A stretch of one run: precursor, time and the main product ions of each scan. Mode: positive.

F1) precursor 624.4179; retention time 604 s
Large: [622.0243; 624.4173]
Medium: [540.0011]
Small: [108.0861; 117.0917; 157.1199; 247.9319; 269.9326; 289.9428; 291.9335; 331.2017; 331.9488; 351.9555; 371.2336; 389.2444; 393.9663; 395.9649; 409.2656; 413.9729; 415.9673; 447.2902; 455.9835; 460.2925; 475.9906; 477.9836; 478.9901; 505.3291; 541.0049; 558.0106; 559.0175; 563.3673; 621.4103]

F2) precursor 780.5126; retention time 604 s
Large: [780.5134]
Small: [117.0882; 157.1222; 175.1320; 319.1631; 395.2484; 403.2431; 417.2517; 432.2579; 447.2879; 482.3154; 504.3265; 505.3176; 512.3185; 526.3286; 621.4130; 643.4044; 682.4443; 687.4525; 702.1315; 702.8007; 731.4809; 731.8052; 732.1539; 733.1482; 733.8104; 778.0320; 778.1614; 778.5053]

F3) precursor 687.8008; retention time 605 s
Large: [687.8002]
Small: [108.0868; 115.0756; 117.0917; 186.1228; 313.2080; 333.1885; 389.2554; 391.2301; 410.2563; 433.2778; 435.2602; 438.2855; 439.2787; 447.2961; 448.2933; 460.2999; 468.3014; 482.3135; 505.3358; 526.3448; 563.3762; 621.4224; 623.3958; 639.4323; 639.7713; 679.4604]

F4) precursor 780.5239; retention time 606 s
Large: [780.5251]
Small: [166.0920; 197.1139; 233.1756; 408.2773; 409.2668; 454.2925; 468.2974; 483.3064; 549.3580; 592.4005; 607.4003; 688.4854; 695.4544; 702.4777; 702.5490; 702.8115; 703.1445; 709.4709; 731.4902; 731.8293; 732.1626; 732.4788; 736.1705; 736.5095; 736.8351; 737.1604; 737.4943; 777.5284; 778.0349]

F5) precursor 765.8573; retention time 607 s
Large: [765.8575]
Small: [99.0813; 117.0937; 133.0873; 157.1011; 177.1109; 186.1244; 221.1449; 366.2247; 367.2222; 375.2316; 411.2549; 417.2715; 418.2642; 439.2765; 468.3045; 475.3020; 482.3160; 512.3481; 526.3383; 673.1442; 687.4771; 687.8110; 688.1423; 688.4773; 702.1506; 702.8140; 716.8311; 717.1535; 717.4863; 721.8287; 723.4882]

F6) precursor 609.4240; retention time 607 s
Large: [609.4230]
Small: [87.0457; 108.0885; 117.0931; 157.1237; 175.1359; 233.1802; 313.2035; 331.2138; 371.2491; 380.2506; 389.2609; 438.2917; 447.2990; 467.3106; 495.3247; 496.3383; 505.3420; 561.3799; 563.3870; 564.3950]

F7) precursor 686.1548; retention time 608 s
Large: [117.0945; 175.1352; 380.2545; 381.2399; 389.2560; 391.2342; 410.2639; 438.2927; 447.2989; 449.2828; 467.3141; 468.3015; 468.8075; 497.3296; 505.3426; 563.3847; 621.4278; 623.4197; 679.4711; 681.4565; 682.4585; 682.7977; 683.1323; 683.4583]

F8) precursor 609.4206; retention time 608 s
Large: [609.4203]
Small: [117.0941; 175.1331; 186.1272; 255.1608; 371.2476; 380.2505; 389.2536; 409.2822; 429.2863; 438.2954; 447.2989; 467.3145; 467.8171; 496.3364; 496.8364; 505.3415; 563.3823; 564.3846]

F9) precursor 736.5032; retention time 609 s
Large: [736.5043]
Small: [133.0860; 157.1269; 172.1109; 233.1802; 330.2040; 366.2356; 380.2468; 381.2433; 391.2251; 395.2498; 405.2474; 410.2604; 417.2653; 424.2771; 459.3044; 463.2881; 468.2966; 497.3251; 681.4509; 682.4571; 687.4711; 687.8015; 688.1376; 688.4738; 688.8093; 717.1629]

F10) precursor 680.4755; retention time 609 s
Large: [115.0768; 117.0932; 175.1363; 313.2039; 323.2000; 331.2142; 333.1932; 342.2322; 343.2212; 351.2271; 381.2434; 389.2602; 391.2365; 409.2717; 410.2620; 410.7675; 438.2887; 439.2821; 447.2982; 449.2790; 467.3130; 468.3018; 468.8085; 475.3099; 487.3412; 497.3268; 505.3403; 525.3558; 526.3462; 555.8667; 624.0941; 624.4291; 658.1198; 658.4533; 658.7827; 678.4543]

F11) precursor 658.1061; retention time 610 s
Large: [658.1064]
Small: [87.0444; 108.0858; 117.0899; 157.1239; 175.1294; 351.2238; 361.2128; 371.2328; 389.2493; 409.2623; 419.2563; 424.2692; 438.2778; 447.2895; 453.2886; 477.2943; 496.3240; 505.3278; 506.3339; 511.3343; 521.3237; 535.3426; 609.7431; 610.0833; 621.4109; 651.4249]

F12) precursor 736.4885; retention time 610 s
Large: [736.4892]
Small: [115.0736; 117.0904; 133.0841; 175.1340; 359.2153; 388.2384; 395.2472; 396.2420; 410.2509; 417.2607; 419.2527; 439.2778; 446.7881; 447.2914; 453.2812; 467.2869; 468.7998; 475.3018; 489.8215; 504.3221; 549.3558; 593.3833; 637.4040; 672.7835; 673.1086; 682.1091; 687.4583; 687.7870; 688.1198; 688.4528; 725.4555]

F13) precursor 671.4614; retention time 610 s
Large: [117.0888; 233.1695; 331.2090; 359.2202; 380.2401; 388.2396; 389.2477; 405.2402; 409.2634; 417.2605; 438.2837; 446.2829; 447.2886; 475.2998; 496.3280; 504.3191; 505.3294; 554.3669; 563.3719; 579.3604; 621.4151; 668.4431; 669.1144]

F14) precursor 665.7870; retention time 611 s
Large: [117.0891; 175.1309; 194.1193; 313.1940; 331.2077; 347.1996; 351.2233; 359.7199; 366.2265; 371.2357; 380.2416; 380.7422; 388.2375; 388.7372; 389.2466; 405.2457; 409.2611; 409.7613; 417.2578; 419.2580; 433.2753; 438.2850; 446.2797; 446.7849; 447.2863; 453.2867; 467.3027; 475.3026; 475.7994; 496.3232; 504.3234; 505.3293; 533.3385; 562.3683; 563.3687; 621.4125]

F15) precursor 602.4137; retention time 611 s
Large: [117.0902; 313.1937; 331.2078; 351.2203; 380.2435; 380.7408; 389.2477; 409.2609; 409.7619; 438.2838; 438.7895; 447.2913; 448.2947; 467.3020; 467.8035; 487.3176; 496.3185; 496.8220; 505.3295; 563.3701]
Medium: [175.1306; 186.1223; 255.1538; 342.2132; 371.2381; 390.2505; 400.2617; 410.2635; 429.2739; 445.2724; 458.2924; 503.3138; 506.3339; 525.3445; 525.8453; 554.3654]

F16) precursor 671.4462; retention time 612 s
Large: [115.0704; 117.0870; 175.1264; 359.2094; 380.2328; 388.2275; 389.2371; 405.2345; 417.2541; 417.7514; 446.2660; 447.2776; 463.2702; 467.2861; 467.7926; 475.2907; 505.3165; 521.3149; 525.3307; 563.3569; 621.3969; 637.3952; 667.7540; 668.0860; 668.4204]

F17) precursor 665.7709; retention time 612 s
Large: [117.0875; 133.0794; 191.1210; 313.1881; 330.1940; 331.1995; 359.7151; 380.2282; 388.2290; 388.7317; 389.2394; 405.2350; 409.2516; 409.7558; 417.2505; 417.7526; 438.2707; 446.2718; 447.2748; 463.2727; 475.2872; 475.7903; 482.2907; 503.2990; 504.8114; 505.3151; 563.3588; 621.3991; 643.7506; 663.7497; 664.1643]
Medium: [197.1078; 350.2095; 424.2570; 467.2961; 591.3730]

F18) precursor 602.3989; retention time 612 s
Large: [117.0871; 313.1886; 351.2132; 380.2342; 380.7349; 389.2365; 390.2372; 409.2534; 409.7542; 438.2740; 447.2799; 448.2787; 467.2928; 467.7932; 496.3127; 496.8113; 505.3184; 525.3336; 563.3573]
Medium: [175.1264; 186.1174; 197.1056; 322.1917; 331.1983; 342.2104; 342.7061; 351.7121; 371.2275; 400.2425; 429.2682; 438.7688; 445.2637; 466.2852; 468.2952; 487.3073; 525.8381]

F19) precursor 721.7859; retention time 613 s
Large: [721.7863]
Small: [115.0689; 117.0858; 233.1645; 342.2041; 361.2017; 366.2155; 389.2306; 402.2401; 420.2437; 424.2562; 431.7614; 433.2545; 438.2681; 460.2788; 461.2743; 468.2656; 477.2832; 482.7859; 490.2919; 505.3127; 540.3335; 563.3508; 622.3872; 637.3817; 667.3961; 672.7485; 673.0892; 673.4213; 673.7581; 679.4301; 681.4115; 709.4417]

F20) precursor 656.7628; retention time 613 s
Large: [117.0854; 175.1265; 233.1648; 313.1849; 331.1918; 351.2099; 361.2003; 380.7336; 389.2291; 419.2413; 424.2542; 438.2656; 447.2733; 448.2720; 453.2681; 467.2888; 477.2790; 482.2925; 496.3013; 505.3098; 563.3491; 609.3807; 621.3916; 651.4008; 653.4019]

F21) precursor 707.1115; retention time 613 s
Large: [707.1110]
Small: [89.0577; 108.0793; 117.0834; 133.0793; 147.0966; 172.1002; 347.1886; 395.2315; 410.2331; 424.7591; 439.2561; 453.7761; 468.2765; 477.2830; 482.2856; 569.3450; 593.3538; 607.3698; 651.3960; 658.0769; 658.4134; 658.7482; 659.0784; 659.4085; 664.1832; 674.9064; 687.4291; 687.7648; 688.0998; 705.1773; 705.4184]

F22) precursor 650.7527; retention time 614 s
Large: [175.1247; 197.1078; 233.1619; 313.1848; 361.2024; 366.2148; 371.2220; 373.2191; 380.2285; 389.2347; 390.2372; 395.7347; 409.2491; 419.2429; 424.2539; 424.7528; 438.2672; 438.7711; 447.2724; 453.2701; 453.7756; 460.2803; 460.7844; 467.2849; 467.7854; 477.2811; 482.2894; 482.7969; 496.3070; 505.3089; 511.3103; 511.8125; 525.3265; 540.3328; 554.3447; 621.3870]

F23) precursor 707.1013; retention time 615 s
Large: [707.1010]
Small: [87.0372; 108.0797; 115.0678; 117.0847; 175.1209; 186.1145; 313.1771; 377.1929; 388.2187; 389.2224; 402.2296; 405.2202; 409.2400; 419.2358; 433.2551; 438.2588; 460.2656; 482.2845; 497.7933; 504.8062; 505.3009; 563.3432; 658.0750; 658.4042; 658.7378; 659.0692; 674.9048; 675.1487]

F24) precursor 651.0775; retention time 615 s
Large: [117.0827; 313.1779; 322.6805; 351.2076; 361.1988; 366.2077; 366.7082; 371.2152; 373.2118; 375.2096; 380.2204; 389.2242; 395.2296; 395.7346; 402.2336; 409.2431; 419.2358; 424.2482; 431.2507; 433.2506; 438.2608; 438.7609; 447.2639; 453.2657; 453.7650; 477.2726; 482.2861; 482.7873; 489.2950; 496.2953; 505.2954; 535.3130; 563.3469; 569.3428; 649.3881]
Medium: [609.7125]

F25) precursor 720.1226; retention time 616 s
Large: [115.0688; 117.0840; 175.1204; 371.2223; 375.2108; 377.1925; 389.2267; 403.2267; 409.2397; 417.2318; 432.2443; 447.2666; 460.2694; 461.7624; 490.2818; 505.3030; 519.3029; 519.7998; 563.3432; 621.3848; 667.3832; 672.7454; 673.0807; 673.4099; 679.4198; 716.4327; 716.7650; 717.1029]

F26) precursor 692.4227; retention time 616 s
Large: [692.4216]
Small: [115.0683; 117.0827; 233.1599; 347.1745; 359.2079; 387.2068; 389.2232; 394.2172; 405.2166; 417.2373; 419.2324; 429.2459; 433.2514; 438.2610; 447.2633; 463.2509; 475.7734; 504.7968; 545.3353; 563.3336; 577.3580; 579.3395; 607.3677; 637.3747; 643.3834; 643.7245; 644.0479; 644.3915; 653.1240; 672.7375; 673.0724; 673.4011; 675.9139; 689.4019; 689.7460]

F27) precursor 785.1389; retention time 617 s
Large: [785.1398]
Small: [99.0734; 115.0653; 117.0837; 187.1000; 343.2001; 359.1922; 367.1879; 418.2238; 454.2574; 475.7708; 490.2661; 511.2987; 540.3163; 542.3227; 569.3414; 570.8356; 606.8586; 679.4094; 692.0956; 706.7552; 707.4204; 721.7688; 730.7744; 731.4457; 736.1052; 736.4416; 736.7788; 737.1191; 737.4453; 737.7970]

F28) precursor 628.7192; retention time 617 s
Large: [628.7167]
Small: [108.0789; 137.0955; 157.1114; 175.1222; 331.1847; 342.6921; 351.2012; 371.2172; 380.2173; 389.2244; 409.2368; 429.2553; 438.2588; 438.7570; 446.2458; 447.2625; 467.2776; 496.8003; 505.3003; 563.3384; 564.3400; 619.3576; 621.3795]

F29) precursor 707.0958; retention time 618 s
Large: [707.0963]
Small: [108.0816; 373.2074; 380.2206; 389.2245; 410.2289; 417.2375; 431.2523; 439.2431; 439.7474; 447.2627; 467.2683; 468.2629; 497.2796; 505.3021; 555.3251; 563.3380; 621.3704; 623.3545; 679.4150; 680.4154]

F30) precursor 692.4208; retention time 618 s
Large: [692.4210]
Small: [117.0837; 175.1214; 233.1564; 244.1458; 330.1819; 380.2193; 388.2123; 389.2245; 402.2245; 405.2209; 417.2332; 419.2300; 438.2553; 446.2527; 446.7540; 447.2628; 463.2571; 475.2735; 496.2958; 504.2941; 505.2998; 521.2932; 533.3052; 563.3330; 621.3757; 643.7214; 644.0580; 644.3905; 679.4112]

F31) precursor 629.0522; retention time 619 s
Large: [629.0512]
Small: [117.0840; 313.1744; 331.1820; 351.1981; 371.2187; 380.2198; 387.2032; 389.2255; 409.2371; 429.2516; 438.2553; 438.7555; 447.2599; 448.2625; 467.2774; 467.7776; 496.2930; 496.7897; 505.3014; 525.3115; 563.3416; 621.3757; 627.3662]

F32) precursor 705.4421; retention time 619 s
Large: [117.0816; 175.1188; 177.0988; 233.1576; 331.1842; 352.1941; 371.2132; 389.2246; 409.2391; 410.2287; 417.2379; 431.2499; 439.2465; 439.7465; 447.2630; 467.2751; 468.2701; 468.7664; 497.2859; 497.7824; 505.2990; 526.3058; 563.3345; 565.3192; 621.3769; 658.0652; 679.4129; 701.7512; 702.0877; 702.4192; 702.7572]

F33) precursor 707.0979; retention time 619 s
Large: [707.0992]
Small: [117.0834; 186.1092; 371.2130; 380.2219; 381.2133; 389.2298; 410.2287; 438.2601; 438.7617; 439.2481; 439.7521; 447.2638; 467.2762; 467.7765; 468.2698; 497.2873; 497.7936; 505.3046; 555.3230; 563.3395; 621.3759; 679.4139; 701.4211]

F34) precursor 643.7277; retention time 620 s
Large: [643.7287]
Small: [373.2106; 375.2117; 380.2209; 389.2251; 402.2286; 409.2376; 431.7507; 433.2452; 438.2535; 447.2659; 460.2719; 467.2758; 525.3133; 549.3235; 563.3392; 621.3766; 641.8763; 642.1285]

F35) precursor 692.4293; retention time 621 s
Large: [692.4294]
Small: [117.0847; 313.1838; 347.1841; 359.1987; 380.2234; 388.2201; 389.2300; 405.2203; 417.2406; 417.7399; 438.2595; 446.2610; 447.2672; 463.2626; 467.2763; 475.2784; 504.2953; 505.3043; 563.3488; 579.3379; 621.3827; 637.3772; 644.0626; 679.4214]

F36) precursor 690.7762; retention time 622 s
Large: [99.0749; 117.0839; 313.1789; 331.1891; 347.1823; 380.2241; 388.2180; 389.2257; 405.2260; 409.2414; 417.2359; 417.7422; 438.2639; 446.2613; 447.2669; 467.2826; 475.2800; 504.2964; 505.3054; 525.3195; 563.3459; 579.3384; 621.3807; 643.7321; 687.4254; 687.7558]

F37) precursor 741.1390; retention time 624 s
Large: [741.1393]
Small: [115.0714; 117.0879; 175.1255; 347.1914; 388.2289; 405.2287; 415.2534; 424.2550; 424.7547; 432.2568; 447.2808; 467.2861; 497.2918; 505.3128; 511.3113; 511.8150; 519.3162; 521.3167; 606.3795; 628.7393; 677.4324; 677.7662; 692.1109; 692.4446; 692.7837; 693.1142; 693.4456; 721.7961]

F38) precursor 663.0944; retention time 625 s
Large: [663.0922]
Small: [99.0818; 108.0818; 175.1262; 186.1230; 213.0980; 351.2152; 371.2258; 373.2225; 375.2177; 380.2318; 387.2197; 389.2386; 402.2430; 409.2496; 419.2444; 431.2603; 433.2574; 447.2775; 467.2916; 491.3033; 563.3502; 621.3912; 661.4260]

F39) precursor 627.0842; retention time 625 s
Large: [117.0852; 186.1183; 313.1864; 322.1950; 331.1950; 380.2291; 380.7310; 389.2370; 409.2526; 409.7540; 438.2698; 438.7738; 447.2786; 467.2908; 505.3163; 525.3283; 563.3550; 564.3555; 621.3943]
Medium: [233.1647; 351.2159; 439.2733; 468.2922]

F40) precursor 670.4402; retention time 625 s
Large: [115.0687; 117.0878; 337.1943; 361.2054; 366.2144; 371.2245; 380.2316; 380.7368; 389.2390; 395.2358; 402.2467; 409.2492; 419.2481; 424.2557; 429.2680; 431.2628; 438.2713; 438.7754; 439.2677; 447.2756; 453.2771; 453.7773; 467.2934; 467.7906; 477.2850; 482.2967; 482.7976; 496.3083; 505.3143; 511.3152; 540.8352; 569.3525; 621.4012; 628.7383; 629.0750; 629.4006]

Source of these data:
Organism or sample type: Mus musculus
Instrument: maXis
Run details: method: C18 reverse phase, positive ESI LC-MS/MS; treatment: 3SL in drinking water; treatment stage: Treatment; material: feces; time: day of treatment: d5
Repository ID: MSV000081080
